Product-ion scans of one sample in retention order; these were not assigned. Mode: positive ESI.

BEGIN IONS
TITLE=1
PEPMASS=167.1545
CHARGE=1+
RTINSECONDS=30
84.9602 100
167.1542 78
102.9706 25
120.9810 16
143.9967 6
125.9867 3
125.0709 3
139.1225 2
END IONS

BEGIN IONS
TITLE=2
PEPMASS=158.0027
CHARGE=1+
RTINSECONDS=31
125.0026 100
106.9922 88
97.0080 59
78.9976 20
158.0026 3
END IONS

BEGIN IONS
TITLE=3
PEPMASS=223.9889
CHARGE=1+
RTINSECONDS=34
218.9835 100
190.9886 28
200.9731 19
200.9233 15
218.9354 11
128.0194 9
134.9989 7
162.9937 6
200.9578 6
172.9778 5
80.9485 3
153.0094 3
END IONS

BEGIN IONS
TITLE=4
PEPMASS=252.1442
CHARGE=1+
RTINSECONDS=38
234.1123 100
104.1073 19
234.1504 5
234.0793 4
132.1021 4
206.1166 3
192.1381 3
216.1021 3
192.1013 3
164.1432 3
188.1066 3
206.0812 2
END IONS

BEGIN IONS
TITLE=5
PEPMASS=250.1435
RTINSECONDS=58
100.1125 100
250.1470 90
232.0965 11
83.0861 8
204.1018 6
104.0709 4
232.1350 4
206.1174 3
130.0505 3
188.1083 2
86.0604 2
END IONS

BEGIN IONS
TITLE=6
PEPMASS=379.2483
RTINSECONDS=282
89.0601 100
361.1675 88
361.1293 86
315.1227 71
343.1550 71
133.0859 69
315.1597 58
297.1486 52
269.1532 45
333.1317 43
241.1228 41
227.1071 40
269.1172 39
287.1277 37
343.1173 36
183.1163 35
273.1108 35
157.1008 35
199.1112 35
255.1378 34
209.1322 34
159.0803 33
297.1126 33
271.1330 32
173.0962 31
107.0860 31
333.1714 30
187.1120 30
END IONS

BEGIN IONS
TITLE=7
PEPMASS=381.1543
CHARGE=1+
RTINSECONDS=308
381.1524 100
363.1402 63
317.1384 54
299.1278 46
345.1329 43
271.1328 39
229.1217 39
345.1709 35
299.1642 34
257.1172 32
364.1412 31
157.1011 31
363.1803 29
211.1125 29
171.1166 29
289.1437 29
335.1501 28
243.1372 27
107.0859 26
346.1706 26
275.1277 25
119.0858 24
327.1596 24
161.0958 24
197.1319 24
215.1073 24
213.1267 24
227.1428 24
END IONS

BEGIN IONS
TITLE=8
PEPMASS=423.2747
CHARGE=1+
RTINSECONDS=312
89.0602 100
133.0860 60
177.1122 22
102.0679 14
80.0550 14
87.0446 12
221.1381 7
124.0810 6
155.0988 6
199.1259 6
146.0939 4
283.1744 4
405.1490 4
313.1440 3
387.1378 3
341.1383 3
239.1485 3
90.0633 3
131.0706 3
387.1894 3
359.1476 2
164.1040 2
175.0965 2
405.1949 2
105.0703 2
171.1169 2
119.0858 2
95.0496 2
END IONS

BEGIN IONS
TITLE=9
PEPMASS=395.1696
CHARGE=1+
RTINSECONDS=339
395.1656 100
377.1569 72
331.1541 57
359.1485 55
313.1437 44
285.1484 41
378.1557 33
271.1331 31
265.0811 30
303.1598 30
349.1633 29
360.1476 29
105.0702 28
229.1220 26
119.0857 26
171.1165 26
135.0803 25
133.1014 25
243.1381 25
215.1075 24
267.1386 24
239.1428 24
159.1162 24
341.1424 24
93.0703 24
341.1701 23
161.0958 22
225.1269 22
END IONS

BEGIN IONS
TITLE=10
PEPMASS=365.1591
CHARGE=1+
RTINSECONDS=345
365.1575 100
347.1483 39
301.1432 35
329.1378 27
283.1326 24
255.1380 24
347.1862 24
329.1751 24
171.1167 22
319.1541 22
157.1008 22
241.1226 20
273.1486 18
107.0857 18
119.0858 18
213.1276 17
259.1315 16
145.1012 16
283.1687 16
227.1073 15
301.1796 15
173.0962 15
199.1112 15
229.1215 15
143.0859 14
231.1382 14
147.0798 14
109.0650 14
END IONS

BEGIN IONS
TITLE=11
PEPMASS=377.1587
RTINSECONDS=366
377.1569 100
359.1483 25
313.1432 16
313.1797 12
359.1863 12
341.1721 11
341.1431 10
331.1542 10
285.1494 9
267.1381 9
119.0856 9
183.1167 8
157.1006 8
107.0857 8
229.1223 8
159.1167 8
123.0807 8
171.1168 8
225.1274 8
243.1382 8
169.1013 7
135.0805 7
81.0705 7
145.1010 7
197.1325 7
239.1433 7
95.0495 7
93.0704 7
END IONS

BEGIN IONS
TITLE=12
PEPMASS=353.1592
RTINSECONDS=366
353.1577 100
335.1487 65
289.1436 57
317.1382 54
335.1858 49
317.1752 46
307.1536 46
187.1118 43
336.1514 42
229.1223 40
243.1377 38
271.1330 38
145.1011 35
171.1165 35
133.1013 35
173.1325 34
299.1639 33
119.0860 33
95.0859 31
121.1014 31
159.1168 30
261.1483 30
107.0858 29
318.1405 28
95.0496 27
245.1531 27
201.1271 27
123.0805 27
END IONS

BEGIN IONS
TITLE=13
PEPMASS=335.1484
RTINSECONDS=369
335.1469 100
317.1379 37
271.1330 32
317.1751 29
289.1435 28
271.1692 24
299.1641 22
243.1375 21
229.1214 20
157.1010 19
133.1016 17
145.1013 16
119.0856 16
257.1535 16
299.1277 15
159.1168 15
171.1165 14
81.0705 14
215.1067 14
201.1269 13
289.1799 13
107.0857 13
95.0860 13
183.1170 13
257.1178 12
95.0496 12
159.0807 12
187.1113 12
END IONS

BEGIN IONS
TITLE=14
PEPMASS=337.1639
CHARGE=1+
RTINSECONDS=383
337.1628 100
319.1543 50
273.1485 47
291.1589 31
231.1377 27
245.1532 25
301.1432 25
255.1380 24
227.1424 23
101.0599 22
145.1012 21
259.1325 21
217.1221 20
157.1013 20
107.0860 20
147.1169 20
213.1272 20
121.1016 19
301.1802 18
189.1273 18
119.0858 17
159.1169 17
109.0652 17
185.1327 16
147.0804 16
171.1166 16
95.0860 16
135.0805 16
END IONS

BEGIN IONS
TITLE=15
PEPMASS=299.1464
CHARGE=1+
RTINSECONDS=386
299.1463 100
235.1313 12
221.1156 9
264.1316 9
119.0858 8
263.1276 8
95.0860 8
93.0702 7
109.0651 7
107.0856 7
203.1069 7
123.0806 7
159.1167 7
133.1014 7
81.0704 7
193.1227 7
217.1220 6
121.1014 6
281.1388 6
109.1017 6
147.1170 6
189.1276 5
161.0960 5
175.1118 5
105.0703 5
135.0802 5
171.1171 5
83.0496 5
END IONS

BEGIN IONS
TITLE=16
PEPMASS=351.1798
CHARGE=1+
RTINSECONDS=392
351.1784 100
333.1692 65
287.1639 52
315.1587 52
107.0857 32
305.1748 32
269.1532 31
145.1013 31
135.0803 28
119.0855 28
333.1327 27
227.1428 26
175.1116 26
159.1163 26
171.1168 25
241.1583 25
259.1692 25
245.1531 24
305.1379 24
157.1013 23
105.0704 23
95.0862 23
109.0653 23
334.1703 23
95.0495 22
273.1486 22
149.0961 21
133.1011 21
END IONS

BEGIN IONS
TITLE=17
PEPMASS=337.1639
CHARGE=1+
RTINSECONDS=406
87.0446 100
337.1629 78
319.1541 57
273.1491 39
145.1012 26
319.1903 26
245.1530 25
231.1374 25
171.1169 22
301.1756 22
301.1476 22
291.1590 22
107.0858 22
109.0651 22
133.1012 21
119.0856 20
121.1010 19
227.1428 19
157.1008 19
173.1328 19
273.1855 19
255.1384 18
159.1163 17
93.0704 17
95.0860 17
81.0704 17
213.1276 17
185.1323 16
END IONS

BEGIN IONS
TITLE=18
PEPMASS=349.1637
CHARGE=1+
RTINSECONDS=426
349.1626 100
331.1904 33
331.1536 28
295.2266 25
121.1014 23
313.1796 22
107.0858 21
285.1489 21
303.1597 19
277.2165 19
93.0703 17
285.1842 17
145.1012 16
257.1532 16
171.1163 15
119.0855 15
187.1118 14
95.0861 14
133.1012 14
81.0705 14
229.1226 13
243.1381 13
313.1434 13
239.1439 13
113.0964 13
197.1328 12
95.0497 11
183.1170 11
END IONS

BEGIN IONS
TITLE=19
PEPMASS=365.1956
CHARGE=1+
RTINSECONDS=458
365.1941 100
347.1860 46
301.1805 34
329.1745 28
283.1687 27
119.0860 25
277.1807 23
348.1880 20
159.1171 19
330.1785 19
107.0860 19
259.1694 18
133.1014 18
121.1016 18
123.0808 17
145.1014 16
231.1745 16
171.1170 16
79.0548 16
319.1900 15
135.0804 15
255.1750 15
189.1278 15
83.0497 15
95.0861 15
157.1016 14
173.1334 14
109.1018 14
END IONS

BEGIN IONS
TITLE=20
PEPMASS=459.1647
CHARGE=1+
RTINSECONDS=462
424.1276 100
459.1618 39
441.1530 11
442.1385 10
91.0580 8
398.1120 7
359.0284 6
145.0791 4
342.9969 3
324.9861 2
285.0100 2
END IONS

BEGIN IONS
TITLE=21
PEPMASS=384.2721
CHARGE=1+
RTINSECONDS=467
192.1379 100
193.1412 98
119.0491 45
120.0524 21
100.0759 2
END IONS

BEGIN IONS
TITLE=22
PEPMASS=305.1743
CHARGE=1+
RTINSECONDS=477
305.1730 100
287.1637 30
205.1222 28
163.0756 23
189.1124 23
259.1690 21
241.1579 18
123.1166 18
142.1308 17
245.1550 16
124.1200 16
135.0803 14
159.1163 14
133.1009 14
125.0963 13
119.0857 13
95.0860 13
269.1534 13
173.1321 12
107.0858 12
141.1273 12
161.0961 12
81.0703 12
109.1015 12
145.1012 11
157.1013 11
109.0650 11
199.1485 10
END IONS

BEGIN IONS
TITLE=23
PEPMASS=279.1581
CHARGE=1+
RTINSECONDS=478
279.1575 100
233.1535 56
261.1485 52
135.1167 31
149.0232 27
173.1326 25
219.1376 25
107.0857 22
159.1168 19
95.0860 18
215.1433 16
119.0860 16
121.1014 16
145.1012 15
109.0649 15
149.0962 15
81.0703 15
109.1015 14
243.1378 13
131.0855 13
135.0805 13
177.0910 13
219.0569 13
187.1483 12
201.1272 12
123.0805 12
80.9483 11
133.1015 11
END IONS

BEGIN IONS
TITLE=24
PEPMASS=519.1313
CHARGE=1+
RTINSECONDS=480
502.1048 100
418.9948 95
519.1323 87
402.9635 24
400.9839 18
417.0160 13
484.0913 9
447.2949 8
476.0911 6
458.0793 3
END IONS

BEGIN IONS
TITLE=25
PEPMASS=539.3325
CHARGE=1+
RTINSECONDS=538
412.2846 100
337.2523 43
319.2415 20
458.2886 19
209.1327 12
227.1436 10
76.0399 10
158.0812 9
476.3011 6
213.1646 5
223.1480 5
199.1485 5
225.1647 4
227.1795 4
211.1486 4
107.0860 4
95.0860 3
147.1168 3
105.0704 3
171.1172 3
159.1163 3
135.1172 3
309.2597 3
145.1012 2
185.1327 2
241.1599 2
394.2746 2
175.1128 2
END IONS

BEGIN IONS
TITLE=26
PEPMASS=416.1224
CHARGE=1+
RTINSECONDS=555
324.0930 100
398.1119 31
359.0278 20
91.0579 16
416.1242 13
284.0257 10
308.0617 8
205.1221 6
250.0746 6
342.9964 4
324.9858 3
282.0467 3
292.0307 3
266.0146 2
118.0684 2
END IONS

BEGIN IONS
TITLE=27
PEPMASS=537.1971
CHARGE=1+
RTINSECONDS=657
359.0615 100
268.9782 58
282.2789 57
519.3615 31
361.0406 17
281.2950 16
286.9887 12
299.3054 11
283.0301 8
91.0546 7
501.3509 6
285.0095 5
345.0092 5
312.1625 5
276.1777 4
473.3565 4
386.2883 3
270.9575 3
266.1575 3
414.2820 3
304.9992 3
343.0305 3
463.3337 2
432.2903 2
322.1824 2
272.9727 2
95.0496 2
254.9621 2
END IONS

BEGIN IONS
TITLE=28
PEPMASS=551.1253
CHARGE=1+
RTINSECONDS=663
344.9762 100
91.0578 67
415.0364 49
433.0465 5
169.0678 4
326.9653 4
114.0735 3
367.9927 3
93.0372 3
399.0053 3
END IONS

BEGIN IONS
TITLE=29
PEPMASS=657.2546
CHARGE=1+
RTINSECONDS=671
268.9783 100
361.0406 81
385.0782 33
437.0705 17
286.9897 16
285.0105 16
345.0103 15
91.0548 8
461.3998 5
343.0299 5
203.8008 4
174.9063 4
135.0318 4
END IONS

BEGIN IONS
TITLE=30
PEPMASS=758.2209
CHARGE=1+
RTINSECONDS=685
299.0615 100
359.0280 37
167.0553 32
91.0578 32
239.0946 26
149.0449 20
225.0423 18
281.0501 15
415.0354 13
344.9755 12
355.0701 12
429.0890 11
221.0835 9
285.0092 8
503.1063 5
227.0227 5
283.0307 5
341.0184 3
324.9866 3
342.9974 3
266.9986 2
303.0197 2
295.1046 2
268.9781 2
END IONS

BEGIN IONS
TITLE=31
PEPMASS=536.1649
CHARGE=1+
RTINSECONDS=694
299.0612 100
167.0552 26
149.0447 23
281.0506 19
344.9759 17
415.0361 12
91.0577 11
359.0278 8
239.0946 8
283.0299 8
225.0426 5
223.0633 5
221.0840 4
503.1064 3
END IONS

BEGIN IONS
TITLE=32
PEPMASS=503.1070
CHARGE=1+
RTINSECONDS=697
299.0615 100
167.0554 52
149.0449 38
344.9761 32
91.0578 25
415.0369 18
239.0950 17
281.0505 14
359.0274 12
283.0305 11
221.0845 4
471.3410 3
133.0861 2
END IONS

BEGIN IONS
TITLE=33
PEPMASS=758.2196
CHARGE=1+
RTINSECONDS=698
299.0615 100
359.0281 37
91.0578 37
167.0553 31
149.0447 24
239.0947 21
225.0429 19
281.0508 15
344.9759 15
355.0695 14
415.0365 13
221.0843 11
285.0096 10
429.0883 10
283.0300 7
227.0218 5
503.1062 5
342.9967 4
341.0161 4
324.9868 4
268.9784 3
114.0734 2
418.9940 2
END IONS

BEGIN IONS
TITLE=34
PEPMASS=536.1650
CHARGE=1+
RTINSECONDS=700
299.0613 100
167.0553 26
149.0447 19
344.9760 16
281.0505 15
415.0362 14
91.0578 11
359.0280 9
239.0947 7
283.0302 7
225.0427 5
223.0632 4
503.1073 4
221.0841 4
END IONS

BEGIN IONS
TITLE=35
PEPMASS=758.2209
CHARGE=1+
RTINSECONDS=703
299.0615 100
359.0278 37
91.0579 32
239.0949 28
167.0552 28
149.0447 22
344.9760 18
225.0425 18
355.0704 15
281.0509 15
415.0355 14
285.0101 10
429.0882 10
221.0845 10
283.0303 9
503.1083 6
227.0219 4
341.0203 3
436.8264 3
324.9847 3
418.9952 3
160.9593 3
370.6563 3
287.2329 3
411.8584 3
92.9842 3
329.2125 2
END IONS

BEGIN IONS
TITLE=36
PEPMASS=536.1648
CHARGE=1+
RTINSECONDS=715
299.0616 100
167.0554 25
149.0448 19
344.9764 18
91.0579 14
281.0506 13
415.0364 12
283.0314 9
359.0293 8
239.0941 8
225.0429 6
223.0635 5
503.1068 5
221.0850 5
END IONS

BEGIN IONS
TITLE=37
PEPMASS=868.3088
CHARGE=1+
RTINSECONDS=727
299.0615 100
299.0954 89
243.0867 84
91.0581 79
355.0701 73
245.0660 64
418.9943 58
433.0797 53
285.0099 53
225.0764 32
167.0552 27
169.0680 26
225.0435 26
149.0445 26
268.9775 23
344.9748 22
227.0553 16
247.0451 16
239.0941 15
415.0380 14
303.0540 14
283.0304 14
285.0433 14
323.0759 13
359.0624 13
489.0531 11
281.0520 11
221.0851 11
END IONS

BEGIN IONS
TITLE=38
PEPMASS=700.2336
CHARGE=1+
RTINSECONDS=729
355.0699 100
91.0579 67
299.0616 63
285.0093 54
359.0280 54
223.0637 26
225.0425 25
371.1025 22
268.9783 20
167.0557 18
429.0884 18
373.0799 14
281.0511 11
303.0200 11
149.0449 9
341.0172 6
227.0215 6
283.0308 5
239.0953 5
297.0817 5
114.0729 4
342.9948 4
349.2866 3
534.1526 3
398.1839 3
85.0616 3
100.9679 2
END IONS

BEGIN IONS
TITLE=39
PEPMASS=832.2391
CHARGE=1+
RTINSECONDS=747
355.0696 100
299.0619 90
91.0578 77
239.0949 58
285.0099 38
167.0555 34
359.0291 27
149.0447 23
225.0439 22
221.0840 20
344.9753 16
373.0797 16
281.0510 11
268.9780 10
283.0302 9
418.9952 8
415.0387 7
324.9870 5
303.0226 5
227.0228 5
114.0736 5
535.1630 4
219.1720 4
243.1960 4
813.9828 4
END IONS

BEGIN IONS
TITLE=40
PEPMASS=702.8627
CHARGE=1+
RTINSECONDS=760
226.9514 100
158.9640 57
90.9771 43
362.9252 14
294.9385 5
430.9129 3
648.6004 2
END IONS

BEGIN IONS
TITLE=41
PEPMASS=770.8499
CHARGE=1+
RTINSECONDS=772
226.9515 100
158.9641 54
90.9771 39
362.9273 16
430.9137 8
75.0512 3
83.0872 2
234.2052 2
END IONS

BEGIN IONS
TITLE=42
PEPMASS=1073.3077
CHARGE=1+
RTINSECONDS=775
91.0578 100
355.0694 99
299.0612 71
359.0284 64
285.0094 63
356.0697 43
360.0278 35
167.0555 32
300.0616 29
225.0429 24
149.0449 20
223.0628 19
286.0094 19
268.9787 19
429.0893 18
430.0886 16
371.1014 14
239.0947 13
281.0505 13
372.1021 13
373.0798 10
415.0352 9
221.0841 8
269.9793 8
303.0204 8
226.0439 7
93.0374 6
114.0735 6
END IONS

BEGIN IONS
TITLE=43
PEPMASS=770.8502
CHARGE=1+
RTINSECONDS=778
226.9515 100
158.9641 49
90.9772 35
362.9271 15
430.9135 8
294.9384 3
375.9394 3
463.9543 2
425.6949 2
420.0876 2
349.8363 2
END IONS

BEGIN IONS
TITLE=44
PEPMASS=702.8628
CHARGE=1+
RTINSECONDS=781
226.9514 100
158.9640 58
90.9771 45
362.9264 13
294.9387 4
430.9146 4
END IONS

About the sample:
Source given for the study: environmental samples
Instrument: Q Exactive
Preparation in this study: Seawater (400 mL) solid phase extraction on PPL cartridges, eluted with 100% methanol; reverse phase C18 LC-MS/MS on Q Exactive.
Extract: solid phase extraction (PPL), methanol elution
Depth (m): 10
Material: seawater dissolved organic matter
Method: C18 reverse phase, Q Exactive
Setting: reef
Project: DOM samples from Aruba 2019
Tags: dissolved organic matter
